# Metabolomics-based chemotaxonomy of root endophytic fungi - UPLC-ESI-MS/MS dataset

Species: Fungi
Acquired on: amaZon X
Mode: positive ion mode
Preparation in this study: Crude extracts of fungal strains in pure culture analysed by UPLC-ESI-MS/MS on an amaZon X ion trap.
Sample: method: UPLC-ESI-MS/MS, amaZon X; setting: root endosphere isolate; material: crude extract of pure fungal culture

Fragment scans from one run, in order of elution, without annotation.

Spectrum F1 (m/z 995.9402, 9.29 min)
strong (>30%): 480.193 498.246
medium (5-30%): 481.174 499.250 509.164 699.351 975.537 976.501 977.478 977.779

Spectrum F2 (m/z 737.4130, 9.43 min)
strong (>30%): 380.148 426.132 717.473 718.314 719.410 720.368
medium (5-30%): 381.120 441.038 443.107 701.410

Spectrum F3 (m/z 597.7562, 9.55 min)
strong (>30%): 168.945 457.062 579.136 580.224
medium (5-30%): 169.992 316.997 446.147 538.147 552.109 578.244

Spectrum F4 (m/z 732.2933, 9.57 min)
strong (>30%): 380.149 382.115 394.050 396.099 412.110 712.345 713.280 713.506 714.445 715.220

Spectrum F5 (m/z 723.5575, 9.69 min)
strong (>30%): 412.058 433.070 451.056 687.234 704.397 705.380 706.414
medium (5-30%): 396.148 542.717 593.292

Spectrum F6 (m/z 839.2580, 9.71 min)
strong (>30%): 381.096 396.147 398.150 819.565 820.316 820.652 821.391 822.430 837.548
medium (5-30%): 397.077

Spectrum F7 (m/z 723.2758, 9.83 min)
strong (>30%): 435.104 703.410 704.349 705.302 706.359
medium (5-30%): 412.131 421.125 433.168 451.131 706.052

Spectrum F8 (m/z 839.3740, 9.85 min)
strong (>30%): 408.086 409.106 819.502 820.368 821.470 822.558
medium (5-30%): 396.161 398.141 410.132 837.556

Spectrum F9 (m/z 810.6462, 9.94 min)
strong (>30%): 400.121
medium (5-30%): 401.139 480.165 498.238 791.520 792.403 793.421
weak (<5%): 398.083 481.194 790.530

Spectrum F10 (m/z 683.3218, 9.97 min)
strong (>30%): 418.917 557.151 597.192 664.315 665.324
medium (5-30%): 271.015 330.945 375.020 598.287 666.266

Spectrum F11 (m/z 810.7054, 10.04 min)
strong (>30%): 400.153 401.156 480.204 498.222 512.026 514.055 790.451 791.382 792.494 793.423

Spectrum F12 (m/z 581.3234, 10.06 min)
strong (>30%): 168.983
medium (5-30%): 170.031 292.003 377.119 380.121 535.180 548.257 561.210 562.175 565.284
